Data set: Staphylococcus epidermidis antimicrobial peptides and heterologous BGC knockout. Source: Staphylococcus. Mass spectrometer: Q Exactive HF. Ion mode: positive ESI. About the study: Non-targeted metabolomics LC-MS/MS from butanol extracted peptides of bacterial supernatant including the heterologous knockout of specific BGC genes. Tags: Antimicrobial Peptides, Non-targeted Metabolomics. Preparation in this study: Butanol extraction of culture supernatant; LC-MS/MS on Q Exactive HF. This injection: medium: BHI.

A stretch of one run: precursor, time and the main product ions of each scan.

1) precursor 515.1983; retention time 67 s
70.0658  14; 137.0706  7; 179.1181  8; 193.1335  10; 224.0028  6; 253.0302  6; 277.0674  4; 295.0762  5; 303.3156  4; 309.0914  8; 323.0719  28; 337.0870  37; 469.1907  5; 487.2029  100

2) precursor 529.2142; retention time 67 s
70.0659  11; 137.0711  8; 155.9475  6; 165.1378  8; 193.1339  16; 217.1392  40; 291.0815  6; 303.3378  10; 307.0785  9; 309.0931  6; 337.0875  61; 351.1006  7; 360.1432  7; 501.2183  100

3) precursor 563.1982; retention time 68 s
217.0759  5; 217.1093  8; 217.1483  11; 219.0497  7; 219.0707  13; 219.0929  7; 303.3350  6; 337.0872  12; 343.0767  100; 353.0618  12; 363.2107  6; 371.0722  11; 510.6789  6; 535.1978  15

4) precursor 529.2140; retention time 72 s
70.0657  10; 137.0707  12; 165.1385  6; 193.1333  15; 224.0031  7; 235.0180  7; 289.0656  6; 291.0815  10; 309.0915  12; 337.0876  72; 360.1400  12; 483.2086  8; 501.2192  100; 529.2095  7

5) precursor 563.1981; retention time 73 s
50.0348  6; 52.0051  5; 52.9175  5; 70.0657  5; 217.1210  13; 217.1633  10; 219.0575  11; 219.0792  16; 303.3293  10; 343.0766  100; 353.0603  16; 371.0735  13; 535.2020  21; 560.2954  7

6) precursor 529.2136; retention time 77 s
70.0659  12; 137.0706  11; 165.1386  8; 193.1337  23; 211.1438  5; 224.0032  6; 253.0276  6; 291.0811  9; 307.0763  5; 309.0928  12; 337.0873  74; 360.1382  6; 483.2077  5; 501.2184  100

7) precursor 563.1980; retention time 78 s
166.0505  3; 217.1225  5; 217.1587  5; 220.1172  3; 303.3145  4; 303.3483  3; 325.0664  6; 327.0846  3; 337.0870  10; 343.0766  100; 343.9756  3; 353.0607  14; 371.0698  10; 535.2050  18

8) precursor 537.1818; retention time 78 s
74.0486  5; 137.0709  6; 145.0627  5; 219.0744  22; 307.2211  6; 317.0604  24; 343.0764  100; 509.1865  16

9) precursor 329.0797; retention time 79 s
84.9601  7; 127.9806  3; 224.9937  3; 229.0279  3; 267.0788  9; 281.0604  3; 283.0195  3; 283.0760  9; 285.0888  18; 301.0295  6; 301.0859  100; 311.0686  8; 319.0958  37; 329.0805  18

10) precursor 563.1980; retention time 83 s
193.1350  2; 216.9565  4; 216.9769  5; 216.9985  3; 217.1358  2; 217.1693  3; 303.3406  3; 325.0665  4; 327.0838  3; 337.0874  9; 343.0768  100; 353.0610  16; 371.0729  9; 535.2040  18

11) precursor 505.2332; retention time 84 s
84.9602  69; 98.9376  4; 102.9705  12; 174.1203  4; 219.0694  7; 219.0892  6; 250.8040  4; 285.1123  41; 295.0974  8; 303.1220  19; 303.3344  5; 313.1070  100; 331.1185  30

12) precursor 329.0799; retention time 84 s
84.9600  7; 219.0739  4; 219.0943  3; 219.2767  4; 229.0280  3; 255.0052  4; 267.0818  10; 283.0384  3; 283.0753  10; 285.0894  18; 301.0860  100; 311.0679  5; 319.0955  37; 329.0804  17

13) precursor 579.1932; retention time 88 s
120.0812  3; 193.1343  3; 217.0039  6; 217.0301  14; 303.3483  5; 309.0945  3; 323.0525  3; 328.3473  3; 337.0872  11; 343.0788  3; 359.0716  100; 369.0559  16; 387.0654  6; 551.1974  25

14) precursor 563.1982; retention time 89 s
70.0659  2; 193.1330  2; 217.1658  4; 288.0709  2; 297.0730  2; 303.3402  2; 325.0657  7; 327.0838  2; 337.0877  9; 342.0809  2; 343.0768  100; 353.0618  15; 371.0712  10; 535.2034  21

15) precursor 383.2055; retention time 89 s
150.8722  4; 216.9388  13; 216.9651  15; 303.3279  9; 383.2061  100

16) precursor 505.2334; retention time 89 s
56.9655  2; 84.9603  54; 102.9705  7; 217.1123  9; 217.1391  5; 267.1017  5; 285.1123  30; 295.0967  12; 303.1235  14; 303.3179  2; 313.1071  100; 313.1493  3; 331.1170  24; 336.1212  3

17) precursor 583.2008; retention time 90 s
219.0592  17; 303.3359  7; 328.3556  6; 463.2528  40; 583.2002  100

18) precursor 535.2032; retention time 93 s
51.0814  6; 217.8691  32; 303.3149  8; 343.0768  100; 535.2051  24

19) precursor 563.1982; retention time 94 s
193.1339  3; 216.9996  3; 217.0210  3; 217.1412  2; 217.1730  2; 270.0599  2; 297.0718  2; 303.3309  2; 325.0663  6; 337.0872  10; 343.0768  100; 353.0609  14; 371.0718  9; 535.2036  18

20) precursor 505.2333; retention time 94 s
84.9602  67; 102.9706  10; 106.9205  2; 217.1251  11; 229.9112  2; 267.1015  7; 285.1123  32; 295.0952  11; 303.1231  13; 303.3280  4; 313.1070  100; 313.1491  2; 331.1183  23; 336.1231  4

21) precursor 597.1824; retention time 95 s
80.8730  4; 180.1618  6; 181.9047  4; 219.0875  12; 219.1119  8; 289.2040  4; 343.0768  100; 353.0620  16; 371.0727  9; 473.3126  5; 517.2249  10; 569.1838  13

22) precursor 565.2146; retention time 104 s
70.0661  7; 97.0417  4; 139.0867  5; 227.1395  5; 325.0666  6; 343.0773  100; 353.0631  9; 371.0711  6; 537.2202  22

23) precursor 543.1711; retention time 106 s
70.0659  2; 91.0548  2; 216.9887  14; 232.9660  2; 271.0520  3; 299.0490  10; 300.0507  3; 303.3141  3; 303.3466  2; 317.0590  100; 317.1014  4; 318.0620  7; 372.0749  2; 543.1752  12

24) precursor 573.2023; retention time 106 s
84.9603  3; 100.0802  2; 111.1315  2; 200.2553  3; 217.2344  16; 283.0772  10; 301.0859  100; 303.3295  7; 319.0967  39; 329.0819  46; 345.0754  3; 347.0904  12

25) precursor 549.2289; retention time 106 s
78.9575  4; 82.8744  3; 141.9078  3; 285.2779  4; 303.3207  10; 305.1068  10; 323.0778  4; 323.1173  12; 343.0769  6; 485.2127  5; 513.2104  7; 531.2153  26; 549.2298  100

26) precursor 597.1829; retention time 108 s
70.0657  2; 197.1296  2; 288.0729  2; 297.0711  4; 325.0675  7; 327.0783  2; 342.0802  2; 343.0771  100; 353.0614  15; 371.0732  8; 381.1039  2; 459.8955  1; 551.1819  2; 569.1848  12

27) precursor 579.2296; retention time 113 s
70.0658  2; 86.0970  2; 169.1341  4; 171.0762  2; 197.1285  4; 288.0720  2; 303.3214  2; 325.0679  3; 342.0793  2; 343.0768  100; 353.0617  16; 353.1109  2; 371.0706  2; 551.2346  20

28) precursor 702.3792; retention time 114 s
154.8942  4; 219.0788  12; 219.1003  5; 270.8983  4; 389.2170  5; 406.1692  8; 446.2382  5; 450.1943  15; 519.2541  5; 545.2722  9; 563.2803  8; 589.2972  35; 702.3821  100

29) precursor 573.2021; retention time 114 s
66.9337  3; 70.0655  4; 84.9603  3; 219.0959  11; 237.7317  3; 283.0772  8; 301.0859  100; 319.0971  41; 329.0820  27; 344.0804  3; 347.0922  5; 418.2434  8; 474.2658  3

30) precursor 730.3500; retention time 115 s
155.1386  2; 216.9707  18; 303.3128  4; 303.3454  3; 364.1927  5; 574.3051  3; 589.2700  4; 631.3188  3; 702.3530  17; 730.3435  100

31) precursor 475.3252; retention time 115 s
70.0658  1; 195.0737  1; 219.0848  4; 219.1094  2; 279.1679  13; 294.1433  4; 303.3389  2; 311.0013  1; 348.1546  1; 376.2203  27; 475.3307  100

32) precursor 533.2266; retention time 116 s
86.0967  13; 154.1588  19; 181.1693  11; 219.1160  18; 275.0505  8; 295.0768  25; 305.0942  7; 307.1099  8; 325.0688  100; 325.1196  17; 343.0755  20; 390.1857  15; 392.2040  11; 404.2018  17

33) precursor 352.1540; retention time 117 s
56.9655  3; 84.9602  100; 86.0968  3; 102.9707  13; 120.9810  3; 136.0620  5; 216.0550  2; 265.1245  3; 283.1326  20; 301.1434  63; 311.1297  6; 319.1540  36; 329.1382  61; 347.1485  26

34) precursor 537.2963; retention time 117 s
84.9602  76; 102.9707  11; 120.9812  3; 265.1225  3; 283.1327  23; 301.1434  70; 303.3278  4; 311.1273  10; 319.1538  46; 329.1384  100; 343.1525  3; 347.1484  47; 352.1556  4; 509.2975  3

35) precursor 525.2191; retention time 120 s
70.0659  5; 86.0969  14; 261.0358  8; 269.0585  19; 299.0509  28; 303.3271  6; 317.0611  100; 482.2183  6

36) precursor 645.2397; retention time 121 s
60.0896  3; 70.0655  4; 210.9820  11; 285.0373  5; 299.0132  16; 300.0213  11; 302.0374  4; 303.0446  8; 303.3178  8; 314.0026  4; 373.0682  4; 391.0761  100; 409.0872  73; 617.2457  15

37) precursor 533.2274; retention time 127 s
86.0969  6; 154.1589  13; 181.1699  8; 217.0870  5; 275.0499  5; 277.0663  9; 295.0764  26; 307.1099  5; 325.0696  100; 325.1200  7; 390.1862  9; 392.2012  5; 404.1472  5; 404.2024  9

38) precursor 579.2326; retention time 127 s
84.9603  20; 197.1284  13; 295.0776  14; 301.1443  9; 302.1470  8; 319.1543  8; 320.1581  6; 325.0698  100; 329.1385  21; 330.1420  15; 347.1484  8; 348.1519  10; 353.0651  30; 533.2264  30

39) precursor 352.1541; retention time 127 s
84.9602  100; 102.9706  13; 120.9814  3; 153.1027  2; 216.0542  3; 217.1684  4; 255.1712  4; 283.1329  17; 301.1433  55; 311.1276  6; 319.1538  34; 329.1381  60; 347.1486  25; 352.1559  4

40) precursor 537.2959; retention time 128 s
84.9602  83; 102.9706  12; 120.9810  3; 216.0548  2; 217.1371  3; 265.1220  3; 283.1327  20; 301.1432  68; 311.1272  11; 319.1538  42; 329.1381  100; 347.1487  43; 352.1541  4; 509.3009  3

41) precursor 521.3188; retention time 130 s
86.0969  9; 209.1645  8; 239.0873  19; 257.0980  12; 267.1555  31; 285.1660  57; 295.1500  15; 303.1778  20; 303.3296  7; 313.1608  77; 331.1714  100; 465.3269  6; 493.3221  6; 511.3350  26

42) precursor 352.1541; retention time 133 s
56.9655  1; 84.9602  100; 102.9707  14; 120.9812  3; 121.0649  1; 216.0548  2; 265.1215  2; 283.1330  19; 301.1434  55; 311.1273  4; 319.1540  33; 324.1595  2; 329.1383  57; 347.1490  23

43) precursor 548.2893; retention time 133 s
56.9655  9; 70.0659  6; 86.0968  10; 219.0663  8; 219.0910  11; 240.9532  7; 297.0901  6; 317.1388  100; 335.1484  35; 384.1961  8; 435.2205  6; 479.2661  7; 507.2675  13; 525.2745  75

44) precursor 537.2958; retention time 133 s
84.9602  77; 102.9706  11; 120.9810  2; 217.1177  2; 265.1218  3; 283.1327  21; 301.1433  67; 311.1274  9; 319.1538  40; 329.1381  100; 343.1535  2; 347.1487  41; 352.1542  3; 509.2998  3

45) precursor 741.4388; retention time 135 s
86.0969  8; 154.1589  17; 181.1700  9; 307.1122  3; 323.1071  4; 325.1239  9; 390.1868  17; 392.2026  9; 404.2027  16; 420.1982  4; 505.2866  7; 515.2704  7; 531.2641  3; 533.2816  100

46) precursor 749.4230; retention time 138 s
56.9655  14; 86.0968  24; 297.0880  29; 299.1045  17; 303.3384  13; 333.1335  39; 351.1437  23; 382.1779  19; 411.1280  11; 466.1907  11; 467.1938  26; 505.2464  17; 523.2575  100; 541.2728  63

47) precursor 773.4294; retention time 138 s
70.0657  5; 86.0967  11; 154.1587  12; 181.1699  6; 219.0688  5; 219.0916  6; 281.0625  6; 324.1165  5; 341.1195  5; 357.1143  16; 396.6805  8; 491.1997  4; 547.2585  21; 565.2717  100

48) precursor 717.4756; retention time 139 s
86.0970  4; 267.1562  4; 285.1664  5; 303.3300  5; 368.2383  5; 378.2232  3; 396.2352  4; 435.2446  5; 463.3133  31; 491.3097  14; 509.3182  100; 523.3326  3; 527.3292  11; 532.3347  5

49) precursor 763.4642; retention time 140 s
84.9602  37; 102.9704  5; 283.1332  12; 301.1436  37; 303.3409  2; 311.1282  10; 319.1540  22; 329.1384  100; 343.1527  2; 347.1026  3; 347.1489  46; 352.1547  4; 509.2997  4; 535.2732  2

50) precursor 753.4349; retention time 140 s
74.9313  7; 216.9997  11; 265.1252  4; 283.1314  5; 301.1433  100; 303.3261  4; 319.1088  9; 319.1534  83; 337.1200  77; 355.1293  6; 491.2885  8; 509.3015  46; 527.3089  5; 545.2770  18

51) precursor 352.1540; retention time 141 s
84.9602  100; 102.9706  14; 120.9809  4; 181.0756  2; 182.0795  2; 216.0544  2; 217.0419  3; 265.1217  3; 283.1328  16; 301.1433  59; 311.1273  6; 319.1538  35; 329.1381  64; 347.1488  27

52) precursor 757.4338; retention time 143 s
61.0290  4; 86.0970  7; 154.1589  13; 181.1698  6; 209.1645  3; 307.1125  3; 323.1077  6; 325.1227  5; 341.1185  21; 390.1875  3; 418.1823  4; 503.2709  6; 531.2654  14; 549.2764  100

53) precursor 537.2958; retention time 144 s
56.9656  2; 84.9602  79; 102.9706  10; 217.1257  2; 265.1218  3; 283.1328  19; 301.1432  66; 311.1272  9; 319.1538  41; 324.1599  2; 329.1380  100; 347.1487  40; 352.1540  4; 509.3002  3

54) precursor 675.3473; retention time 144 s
70.0657  4; 75.0369  4; 86.0965  3; 98.0967  7; 292.1291  4; 303.3293  5; 368.1224  19; 405.2094  4; 464.1909  3; 465.1743  100; 562.2646  28; 578.2582  57; 604.0669  2; 675.3481  99

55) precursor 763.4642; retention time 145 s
84.9602  36; 102.9707  5; 283.1322  13; 301.1432  36; 303.3291  2; 311.1259  9; 319.1537  24; 329.1382  100; 329.1839  3; 343.1562  2; 347.1486  54; 352.1552  5; 509.2991  3; 537.2758  2

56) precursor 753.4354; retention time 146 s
74.9316  5; 216.9097  5; 216.9365  4; 265.1248  4; 283.1324  8; 301.1433  100; 319.1102  8; 319.1535  70; 337.1200  67; 355.1318  5; 491.2910  6; 509.3011  36; 527.3092  4; 545.2767  11

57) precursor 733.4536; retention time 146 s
56.9654  7; 158.0480  2; 160.0646  2; 219.0794  2; 281.1194  3; 299.1292  6; 317.1381  100; 335.1486  39; 340.1567  2; 479.3071  4; 507.2884  6; 525.2991  45; 543.3112  4; 548.3112  2

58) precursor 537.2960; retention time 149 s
84.9602  75; 102.9706  10; 120.9810  2; 217.1217  2; 265.1216  3; 283.1326  19; 301.1433  65; 311.1272  10; 319.1539  42; 324.1598  2; 329.1381  100; 347.1488  42; 352.1544  5; 509.3000  3

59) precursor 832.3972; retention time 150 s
61.0367  3; 70.0656  3; 195.8573  3; 202.0753  4; 219.0746  14; 222.9060  4; 248.8390  4; 301.1430  10; 321.1501  8; 322.1534  4; 786.3845  5; 804.3968  14; 814.3794  5; 832.3939  100

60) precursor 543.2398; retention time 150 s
86.0969  6; 154.1591  5; 181.1695  4; 257.0576  6; 281.0944  5; 289.0760  12; 289.1493  4; 299.1054  51; 317.0715  14; 335.0818  100; 335.1550  5; 353.0919  7; 358.0975  4; 515.3181  8

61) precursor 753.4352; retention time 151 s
74.9314  7; 265.1213  5; 283.1330  7; 301.1112  3; 301.1432  100; 319.1102  9; 319.1532  72; 324.1570  3; 337.1200  71; 355.1313  6; 491.2909  8; 509.3008  42; 527.3248  4; 545.2762  13

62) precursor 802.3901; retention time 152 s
191.0789  98; 217.1320  14; 247.1418  24; 263.1356  24; 264.1441  19; 303.3145  14; 319.0723  19; 337.0812  100; 339.0974  19; 487.1582  34; 525.2128  20; 543.2247  68; 561.2350  90; 802.3946  44

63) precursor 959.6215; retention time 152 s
219.0774  15; 281.1174  5; 299.1272  6; 317.1382  100; 335.1490  45; 507.2849  13; 525.2947  72; 543.3073  7; 595.9048  4

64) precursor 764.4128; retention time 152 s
86.0969  6; 241.0271  7; 242.0347  9; 255.0423  7; 258.0297  7; 297.0895  15; 324.0998  7; 333.1107  8; 342.1115  7; 465.1794  13; 483.1912  9; 538.2448  100; 556.2554  59; 579.2717  6

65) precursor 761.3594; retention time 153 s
86.0969  2; 217.1222  11; 303.3299  3; 319.1381  2; 466.2036  5; 533.2784  2; 535.2791  2; 552.2735  2; 553.2789  3; 563.2936  2; 586.2960  2; 620.2789  2; 733.3688  13; 761.3638  100

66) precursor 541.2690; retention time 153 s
56.9653  22; 70.0660  8; 81.0629  5; 148.1328  5; 219.0798  20; 240.0349  6; 303.3368  7; 315.0804  5; 317.1438  100; 333.0897  22; 335.1534  41; 340.3156  5; 541.2684  84

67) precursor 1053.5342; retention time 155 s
166.1269  6; 283.0688  6; 303.3343  16; 309.3322  6; 309.8428  7; 348.0903  6; 586.2988  6; 814.0141  7; 956.4340  8; 1009.4990  16; 1025.5260  9; 1053.5349  100

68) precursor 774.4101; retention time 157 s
62.0154  5; 68.0532  6; 219.0689  25; 746.4184  11; 774.4103  100

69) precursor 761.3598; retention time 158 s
217.9596  100; 303.3386  19; 400.6684  18; 466.2027  24; 580.6108  18; 733.3804  62

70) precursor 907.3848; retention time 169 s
130.0649  13; 196.1075  20; 241.0969  20; 258.1223  23; 262.0975  34; 279.1239  26; 280.1078  49; 297.1348  100; 298.1541  28; 325.1275  14; 337.1660  17; 351.1811  12; 399.1816  39; 481.2166  16

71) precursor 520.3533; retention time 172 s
89.0603  3; 100.8716  3; 121.0650  37; 137.1074  4; 174.1283  5; 220.1333  6; 235.2171  36; 257.1629  3; 301.2270  32; 303.3161  5; 303.3495  4; 340.8903  3; 355.2741  100; 520.3561  22

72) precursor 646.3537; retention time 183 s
54.0411  4; 70.0655  6; 218.1693  18; 220.2370  4; 239.1744  4; 303.3440  5; 448.2491  5; 505.2714  8; 618.3574  16; 646.3532  100

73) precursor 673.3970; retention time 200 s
86.0605  5; 112.9712  5; 200.1408  37; 219.0450  11; 219.0694  14; 259.1452  5; 263.7748  5; 302.1682  5; 303.3380  7; 348.1926  100; 561.8987  6

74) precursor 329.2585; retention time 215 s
93.0703  4; 103.0546  2; 105.0702  8; 106.0735  3; 121.0650  44; 136.1121  2; 137.1155  2; 179.1623  3; 180.1716  2; 209.2012  47; 283.2245  5; 297.2330  5; 311.2465  2; 329.2622  100

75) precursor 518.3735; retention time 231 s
105.0703  9; 219.0737  14; 222.0274  4; 299.2484  11; 303.3288  4; 308.3420  5; 353.2952  100; 518.3737  18

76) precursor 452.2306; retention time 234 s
84.0150  4; 92.9577  5; 105.0697  5; 185.0710  11; 212.0820  16; 213.0657  19; 219.0620  16; 280.1445  100; 308.1402  16

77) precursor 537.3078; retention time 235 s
69.0708  5; 72.0816  7; 140.1434  100; 174.1274  77; 192.1133  5; 218.8703  21; 277.1561  7; 287.2118  43; 303.3355  8; 512.6163  5

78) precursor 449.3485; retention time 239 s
57.0706  13; 74.0970  98; 94.0612  1; 209.1283  4; 275.1753  1; 292.2020  4; 293.1858  5; 302.1864  9; 376.2592  100; 449.3494  2

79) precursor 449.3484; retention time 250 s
57.0706  10; 74.0970  95; 94.0615  1; 209.1283  3; 292.2020  3; 293.1858  4; 302.1863  8; 358.2492  1; 376.2175  2; 376.2593  100; 449.3488  2

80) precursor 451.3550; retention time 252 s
57.0706  11; 58.0740  5; 74.0971  100; 75.1003  29; 210.1318  2; 216.9635  4; 216.9901  5; 295.1921  3; 303.1911  5; 304.1912  5; 376.2589  3; 377.2624  38; 378.2654  99; 451.3565  2

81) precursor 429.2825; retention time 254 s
73.0473  8; 91.0578  7; 95.0332  4; 121.0655  7; 133.0653  6; 145.1132  5; 167.0567  6; 205.9578  5; 343.9497  4; 351.9146  4; 356.2625  5; 357.2601  12; 387.2351  12; 429.2801  100

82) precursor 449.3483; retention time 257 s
57.0706  11; 74.0970  96; 94.0615  1; 209.1284  2; 275.1751  1; 292.2018  3; 293.1860  4; 302.1861  7; 358.2493  1; 376.2166  2; 376.2592  100; 449.3482  2

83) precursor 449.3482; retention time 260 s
57.0706  13; 58.0739  4; 74.0970  97; 75.1003  29; 76.1037  2; 218.2103  2; 293.2088  2; 294.1902  2; 295.1918  3; 303.1891  4; 304.1919  5; 376.2582  2; 377.2625  33; 378.2652  100

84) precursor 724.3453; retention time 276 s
70.0657  4; 86.0968  4; 155.0812  11; 185.0709  11; 198.9537  4; 213.0658  18; 257.9045  4; 268.1646  5; 303.3294  8; 314.1288  100; 342.1241  39; 601.9293  5

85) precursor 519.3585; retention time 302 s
105.0701  11; 121.0646  13; 194.1904  100; 218.8726  5; 218.8908  18; 246.1844  6; 274.2160  15; 284.2365  14; 328.2637  9; 340.6659  4; 444.4713  4

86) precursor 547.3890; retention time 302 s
89.0598  4; 105.0703  5; 188.1434  3; 194.1903  34; 219.0711  7; 222.2215  100; 256.2047  2; 284.1635  2; 284.2361  6; 286.1808  4; 303.3308  3; 312.2679  7; 314.2112  3; 547.3834  51

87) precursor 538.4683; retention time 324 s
57.0707  9; 74.0970  100; 85.0708  2; 99.8693  2; 277.2896  2; 282.2774  13; 283.2827  12; 299.3064  3; 300.3062  3; 302.2946  2; 326.3954  2

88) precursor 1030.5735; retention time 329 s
74.0970  100; 141.0694  11; 169.0644  11; 303.3184  7; 867.4747  7

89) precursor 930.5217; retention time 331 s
74.0971  100; 89.0600  5; 210.1013  4; 303.3190  10; 303.3557  4; 606.5911  3; 646.3578  4; 897.4258  4

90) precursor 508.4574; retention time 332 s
57.0706  10; 69.0706  4; 74.0970  100; 158.1084  4; 194.1909  13; 303.3277  11; 307.2733  10; 329.9663  4; 454.9898  4

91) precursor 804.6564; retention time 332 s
57.0706  12; 59.0498  3; 64.9564  2; 74.0970  100; 87.8911  1; 89.0596  2; 90.8780  1; 162.8947  2; 217.1785  10; 303.3130  2; 303.3466  2; 707.4875  2
